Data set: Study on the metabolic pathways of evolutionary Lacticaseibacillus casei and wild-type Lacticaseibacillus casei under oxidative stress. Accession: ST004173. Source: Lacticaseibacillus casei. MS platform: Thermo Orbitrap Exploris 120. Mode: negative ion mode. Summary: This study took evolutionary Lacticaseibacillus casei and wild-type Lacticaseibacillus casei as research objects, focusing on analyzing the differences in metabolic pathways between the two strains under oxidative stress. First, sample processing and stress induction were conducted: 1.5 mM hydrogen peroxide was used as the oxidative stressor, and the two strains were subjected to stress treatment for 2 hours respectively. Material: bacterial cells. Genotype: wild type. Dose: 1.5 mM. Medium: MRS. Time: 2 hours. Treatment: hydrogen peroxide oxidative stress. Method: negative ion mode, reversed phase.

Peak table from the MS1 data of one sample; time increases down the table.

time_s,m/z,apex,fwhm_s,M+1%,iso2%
168,366.1306,4.1e5,2,-,-
168,466.1940,7.2e5,3,23,-
168,379.1724,5.8e5,3,19,-
168,272.1616,5.8e5,3,17,-
169,749.3594,2.0e6,2,42,10
169,669.2847,8.8e5,3,33,-
169,469.2418,7.9e5,2,22,-
169,373.1729,7.0e5,4,21,18
169,435.2361,6.4e5,2,21,-
169,372.1886,4.6e5,5,-,-
169,302.1723,6.6e5,2,19,-
169,235.1089,4.0e5,2,-,-
169,886.3458,1.1e6,2,71,-
169,741.3905,5.3e5,2,35,-
169,623.2435,4.3e5,3,-,-
170,777.4018,1.7e6,2,38,10
170,414.1993,9.6e5,4,20,-
170,88.9880,1.5e6,4,-,-
170,632.2727,8.7e5,3,37,-
170,346.1618,6.0e5,6,-,-
170,855.3489,5.3e5,2,46,-
170,304.1515,5.3e5,2,-,-
170,318.1671,4.0e5,3,-,-
170,221.0932,1.7e6,2,14,-
170,101.0244,1.5e6,2,-,-
170,667.2694,7.9e5,3,31,-
170,217.1194,5.9e5,2,-,-
170,291.0988,4.5e5,3,21,-
170,332.1464,4.4e5,2,-,-
170,345.1778,2.5e6,2,16,-
170,642.3222,1.0e6,2,36,9
170,430.1942,1.0e6,2,22,-
170,393.1545,7.2e5,6,18,32
170,349.1514,6.3e5,2,16,-
170,777.3041,5.4e5,2,79,-
170,812.3051,4.8e5,2,35,-
171,279.1352,1.2e6,2,16,-
171,486.1622,1.0e6,2,48,-
171,964.4510,6.2e5,3,51,-
171,519.2311,5.7e5,5,-,-
171,765.3074,5.2e5,2,44,-
171,646.7618,4.8e5,3,82,-
171,472.2405,4.7e5,2,-,-
171,618.2634,2.9e6,2,30,7
171,973.3313,1.5e6,2,48,16
171,435.1882,1.3e6,2,22,-
171,978.4279,1.1e6,2,44,17
171,602.2800,9.0e5,2,24,-
171,297.0859,6.5e5,2,-,-
171,658.2882,4.2e5,2,52,-
171,244.1304,2.6e6,2,10,-
171,797.8243,2.1e6,2,76,-
171,697.3156,9.4e5,2,39,-
171,542.2584,4.9e5,2,-,-
172,667.3059,2.9e6,3,35,8
172,550.1916,2.0e6,2,49,-
172,937.4020,8.7e5,4,-,-
172,679.3063,5.6e5,7,33,-
172,651.3588,5.6e5,2,36,-
172,771.3043,1.7e6,2,83,-
172,784.3489,1.2e6,2,34,-
172,461.1891,7.9e5,3,20,-
172,188.0565,5.7e5,4,-,-
172,880.3815,1.8e6,2,47,19
172,398.2045,1.6e6,2,24,-
172,640.2944,1.3e6,2,40,-
172,834.3875,1.1e6,2,43,-
172,342.1306,8.7e5,2,14,-
172,359.1572,8.2e5,3,14,-
172,502.2157,5.9e5,2,25,-
172,801.3651,4.6e5,2,55,-
172,795.3653,2.2e6,3,39,10
172,696.7694,1.1e6,3,73,-
172,385.2093,5.2e5,2,-,-
172,777.3652,4.7e5,2,49,-
173,245.1144,2.8e6,2,13,-
173,511.2161,1.9e6,2,23,-
173,355.1986,9.0e5,2,22,-
173,734.7982,5.4e5,2,63,-
173,544.2261,4.0e5,3,-,-
173,625.2596,9.3e5,2,23,-
173,331.1788,4.6e5,1,32,-
173,640.1934,3.2e6,2,52,-
173,358.1982,3.0e6,2,15,-
173,440.2270,1.0e6,2,18,-
173,639.3114,6.4e5,2,-,-
173,688.2988,4.1e5,2,88,-
173,586.1306,3.9e5,2,-,-
174,227.1038,1.3e6,3,12,-
174,559.2372,6.1e5,3,20,-
174,610.2846,3.2e6,5,29,-
174,435.2004,1.2e6,2,26,-
174,315.1675,1.1e6,4,-,-
174,890.4504,1.1e6,2,51,11
174,751.2916,5.0e5,3,24,-
174,456.2102,3.3e6,2,19,-
174,101.0244,1.7e6,4,-,-
174,201.0882,1.7e6,2,8,-
174,430.1943,1.2e6,2,18,-
174,532.2261,1.1e6,2,23,-
174,637.2953,9.0e5,3,30,-
174,484.2415,8.2e5,2,-,-
174,286.1774,5.7e5,2,-,-
174,116.0717,4.8e5,3,-,-
174,159.0776,4.8e5,2,-,-
174,538.2634,4.3e5,2,24,-
174,648.2670,4.2e5,2,40,-
174,259.1300,2.8e6,2,11,-
174,365.1596,1.2e6,2,14,32
175,369.2143,2.5e6,2,19,-
175,302.1359,1.5e6,2,14,-
175,513.2317,1.1e6,3,25,-
175,582.2892,1.0e6,2,27,-
175,457.2308,9.4e5,2,-,-
175,584.2556,7.3e5,2,71,-
175,866.4028,4.5e5,1,55,-
175,485.2367,2.7e6,2,21,-
175,582.3252,1.7e6,3,35,-
175,881.3650,1.2e6,3,45,16
175,941.4347,7.1e5,4,43,19
175,284.1617,6.4e5,10,20,-
175,767.3336,5.9e5,3,-,-
175,722.3959,2.0e6,2,34,8
175,101.0244,1.6e6,1,-,-
175,568.2742,1.3e6,2,23,-
175,341.1466,1.3e6,2,15,-
175,341.1829,1.2e6,3,17,-
175,580.2743,1.2e6,2,28,-
175,445.1938,6.3e5,2,-,-
175,316.1516,5.6e5,3,-,-
175,909.3781,1.1e6,2,59,-
175,374.1569,8.4e5,2,18,-
175,389.0725,7.7e5,2,22,-
175,386.2044,7.7e5,2,19,-
175,491.2364,4.2e5,2,-,-
176,274.1409,2.2e6,2,12,-
176,695.3003,9.0e5,3,-,-
176,344.1826,6.6e5,2,-,-
176,728.3427,5.9e5,2,82,-
176,976.4382,5.0e5,2,95,-
176,657.2858,9.2e5,2,31,-
176,113.0245,8.7e5,56,-,-
176,357.2507,7.8e5,2,-,-
176,318.1672,5.0e5,2,-,-
176,752.3224,2.1e6,2,35,-
176,217.1195,2.0e6,2,10,-
176,570.2533,1.2e6,2,29,-
176,853.3702,1.0e6,3,49,-
176,825.3307,5.3e5,2,61,-
176,487.2151,5.2e5,4,-,-
177,332.1465,1.8e6,2,13,-
177,330.1674,1.1e6,2,-,-
177,493.2421,7.2e5,2,25,-
177,538.2276,6.9e5,2,-,-
177,455.2262,6.5e5,3,-,-
177,326.1359,4.6e5,2,-,-
177,320.1019,4.5e5,2,-,-
177,502.2340,4.5e5,3,49,-
177,310.1774,4.0e5,2,-,-
177,424.1838,1.3e6,2,26,-
177,710.3119,7.6e5,3,33,-
177,586.2485,6.4e5,2,-,-
177,544.2268,4.3e5,2,-,-
177,349.1505,4.0e5,2,-,-
177,497.2731,1.4e6,2,21,-
177,688.3529,9.6e5,2,35,-
177,371.1937,8.5e5,3,-,-
177,662.1886,7.3e5,3,61,-
177,281.0814,6.8e5,2,-,-
177,610.3317,6.4e5,2,29,-
177,611.2323,6.0e5,2,30,-
177,624.2643,5.1e5,3,-,-
177,304.1305,4.4e5,2,-,-
177,470.2262,4.3e5,2,26,-
178,767.8420,7.0e5,2,79,-
178,600.2099,6.2e5,2,64,-
178,605.2584,5.2e5,2,-,-
178,651.3481,4.4e5,2,-,-
178,712.3279,2.5e6,2,37,7
178,349.0806,2.0e6,2,16,-
178,508.1689,1.8e6,2,21,-
178,365.1467,1.0e6,3,16,-
178,754.3207,7.3e5,2,74,-
178,749.3128,4.0e5,3,43,-
178,624.3001,1.2e6,4,41,-
178,300.1567,1.1e6,3,-,-
178,398.2045,1.0e6,2,21,-
178,378.1793,4.6e5,2,-,-
179,373.1729,2.0e6,3,15,-
179,416.1311,1.5e6,10,-,-
179,833.3826,7.6e5,2,49,-
179,759.8282,6.9e5,2,86,-
179,378.1307,4.3e5,2,-,-
179,227.1038,2.6e6,2,11,-
179,316.1516,1.7e6,3,13,-
179,288.1566,1.4e6,2,12,-
179,765.3549,1.3e6,2,35,-
179,576.2348,9.4e5,2,32,-
179,579.1906,9.3e5,2,-,-
179,331.1622,5.6e5,2,-,-
179,802.8468,5.3e5,3,94,-
179,412.1841,4.7e5,3,-,-
179,788.3394,4.2e5,2,77,-
179,443.2275,4.2e5,2,-,-
179,275.1039,3.9e5,2,-,-
179,330.2036,1.9e6,2,16,-
179,526.2636,7.5e5,3,21,-
179,653.3629,6.6e5,2,34,-
179,586.2847,3.0e6,2,28,7
179,431.1786,5.6e5,3,-,-
179,579.2413,4.6e5,4,-,-
179,364.1280,4.6e5,2,-,-
179,417.1993,4.4e5,8,-,-
180,399.1886,1.7e6,2,18,-
180,446.1685,1.1e6,2,24,-
180,708.3328,1.1e6,3,40,-
180,628.2582,1.0e6,4,33,-
180,831.3572,9.3e5,3,98,-
180,533.2101,8.5e5,2,23,-
180,472.2050,5.7e5,3,-,-
180,336.1203,4.3e5,2,-,-
180,440.2516,3.3e6,3,22,3
180,75.0088,3.2e6,2,-,-
180,920.4131,1.7e6,2,53,18
180,710.3482,1.7e6,2,32,-
180,773.3521,1.6e6,2,94,-
180,101.0245,1.6e6,46,-,-
180,358.1983,1.2e6,2,-,-
180,719.2997,1.1e6,3,44,-
180,821.3502,1.0e6,3,94,-
180,318.1672,6.1e5,2,-,-
180,318.1099,4.8e5,2,-,-
180,776.3600,4.7e5,2,41,80
181,754.3391,1.7e6,2,36,10
181,726.8230,1.4e6,2,67,-
181,632.3056,1.4e6,3,34,-
181,389.0727,7.9e5,2,-,-
181,391.2087,7.5e5,3,20,-
181,369.2143,6.6e5,2,-,-
181,438.2359,6.1e5,1,-,-
181,397.2206,5.5e5,2,-,-
181,805.3514,5.2e5,2,44,-
181,74.8081,5.0e5,2,-,-
181,796.8453,4.6e5,3,96,-
181,413.1694,4.0e5,2,-,-
181,356.1463,2.7e6,2,17,-
181,268.1780,1.6e6,2,-,-
181,904.4181,1.2e6,2,49,16
181,948.9292,9.6e5,2,107,-
181,798.3638,9.4e5,2,46,-
181,971.9324,7.5e5,2,79,-
181,410.1239,4.2e5,2,-,-
181,936.4082,2.6e6,2,46,18
181,578.6891,1.7e6,2,-,-
181,797.4177,1.0e6,2,48,-
181,169.0144,5.4e5,3,-,-
181,667.3069,5.1e5,3,-,-
181,734.3488,2.7e6,2,36,8
181,809.3820,8.6e5,2,52,-
181,688.3173,7.3e5,2,-,-
181,300.1930,6.4e5,3,-,-
181,866.4029,6.0e5,2,-,-
181,509.1663,5.3e5,3,-,-
181,669.3221,4.5e5,3,-,-
182,451.6291,1.9e6,2,42,-
182,904.2662,1.6e6,2,39,13
182,283.1202,1.0e6,2,-,-
182,609.6671,8.2e5,2,53,-
182,454.2671,5.6e5,3,26,-
182,648.2737,2.7e6,3,34,10
182,302.1624,7.3e5,2,-,-
182,585.2716,6.4e5,2,-,-
182,893.3825,6.3e5,2,53,31
182,545.1298,4.9e5,2,-,-
182,302.1360,2.1e6,2,-,-
182,357.2145,4.5e5,2,-,-
183,321.1094,1.9e6,2,15,-
183,275.1039,1.4e6,2,16,-
183,385.2093,6.4e5,3,-,-
183,973.4497,5.4e5,2,50,-
183,500.2354,4.9e5,2,-,-
183,308.1255,4.3e5,3,-,-
183,851.4395,2.3e6,2,44,11
183,422.1569,1.9e6,2,22,-
183,677.2902,1.5e6,3,-,-
183,754.2878,1.4e6,2,77,-
183,751.8310,1.0e6,2,88,-
183,767.3707,4.9e5,2,-,-
183,790.3380,4.4e5,4,57,-
183,734.3118,1.0e6,2,41,-
183,762.3068,7.7e5,2,45,-
183,484.2056,6.7e5,2,-,-
183,995.4442,5.8e5,2,-,-
183,528.2796,4.9e5,2,-,-
183,930.4461,4.5e5,2,46,-
183,654.3104,4.3e5,3,-,-
183,654.1909,8.3e5,2,52,-
183,830.3893,5.5e5,2,53,-
183,810.3650,5.2e5,2,53,-
183,371.1937,5.1e5,12,-,-
183,308.1384,5.0e5,2,-,-
184,341.1830,2.1e6,3,16,-
184,543.2427,1.5e6,2,17,-
184,302.1723,1.2e6,2,-,-
184,596.3055,8.7e5,3,38,-
184,335.1360,6.6e5,2,-,-
184,862.3706,5.3e5,4,54,-
184,678.2931,4.6e5,4,-,-
184,145.0507,4.3e5,2,-,-
184,933.4468,4.3e5,2,47,-
184,402.1991,4.0e5,3,-,-
184,687.2964,3.9e5,3,-,-
184,525.2684,1.8e6,3,30,-
184,258.1461,1.7e6,2,-,-
184,783.3465,1.5e6,2,96,-
184,691.2799,1.1e6,2,29,-
184,573.2515,6.2e5,3,-,-
184,805.3880,5.6e5,2,-,-
184,590.2495,4.9e5,2,32,-
184,360.1414,4.6e5,4,-,-
184,552.2793,2.5e6,2,31,8
184,613.2960,2.5e6,2,26,7
184,598.2846,1.4e6,3,30,-
184,556.2742,1.3e6,8,28,-
184,470.1907,9.6e5,2,-,-
184,215.1039,9.2e5,2,-,-
184,628.2960,9.1e5,3,36,-
184,880.4191,8.0e5,2,50,-
184,251.1039,7.9e5,2,-,-
184,631.1883,7.0e5,3,52,-
184,681.3224,7.0e5,6,40,-
184,584.2693,6.4e5,3,-,-
184,654.7967,4.6e5,1,-,-
185,470.2259,1.8e6,3,23,-
185,350.1359,1.2e6,2,18,-
185,559.2743,1.1e6,2,23,-
185,917.3719,1.1e6,2,88,-
185,715.3281,8.6e5,2,36,-
185,421.1851,6.3e5,2,-,-
185,835.3996,5.6e5,3,50,-
185,427.0998,5.2e5,2,-,-
185,793.3866,4.6e5,4,-,-
185,499.2525,1.7e6,3,22,-
185,780.3197,1.1e6,3,85,-
185,341.1467,1.1e6,3,15,-
185,977.4345,7.0e5,2,73,25
185,343.1300,5.8e5,2,-,-
185,569.6839,5.1e5,4,67,-
185,439.2201,4.6e5,2,-,-
185,498.1374,4.3e5,2,-,-
185,400.2204,4.3e5,3,-,-
185,428.1784,4.3e5,3,-,-
185,594.2899,4.0e5,6,35,-
185,401.1120,3.9e5,3,-,-
185,365.1354,3.0e6,3,19,-
185,346.1620,2.3e6,4,16,-
185,513.2320,2.0e6,3,23,-
185,344.1827,1.9e6,2,-,-
185,633.7908,1.5e6,2,52,-
185,298.1411,1.0e6,2,-,-
185,806.3821,9.3e5,3,75,-
185,292.1305,6.9e5,2,-,-
185,443.2269,6.8e5,1,-,-
185,740.3603,6.1e5,3,32,-
185,843.3678,5.6e5,2,90,-
185,743.8325,4.6e5,2,-,-
185,84.7052,4.3e5,2,-,-
185,655.3064,4.3e5,8,-,-
185,467.1902,3.9e5,3,-,-
185,517.2272,2.8e6,4,24,5
185,278.1149,2.2e6,2,14,-
185,729.3043,1.6e6,2,39,9
185,281.0815,1.6e6,2,-,-
185,728.3231,1.5e6,3,-,-
185,853.3700,1.3e6,3,50,-
185,676.3074,1.0e6,3,-,-
185,778.3756,6.6e5,2,43,-
185,852.3824,4.5e5,3,91,-
186,459.6267,1.1e6,2,45,-
186,223.0726,7.6e5,2,-,-
186,348.1201,7.5e5,2,-,-
186,180.0668,7.3e5,2,-,-
186,290.0884,5.9e5,3,-,-
186,359.0621,4.6e5,3,-,-
186,508.1688,4.5e5,2,-,-
186,920.2621,4.2e5,2,44,-
186,672.2814,4.0e5,2,-,-
186,620.2691,3.3e6,2,33,8
186,229.1559,2.6e6,2,11,-
186,375.1887,1.1e6,2,19,-
186,949.4406,9.6e5,3,86,-
186,901.3764,8.8e5,2,115,-
186,397.1742,7.9e5,2,-,-
186,318.1674,6.4e5,2,-,-
186,776.3374,6.0e5,3,85,-
186,743.2517,5.1e5,2,-,-
186,799.3603,4.4e5,3,60,-
186,847.3321,4.2e5,2,-,-
186,355.1988,3.4e6,2,20,-
186,751.8069,2.9e6,2,80,-
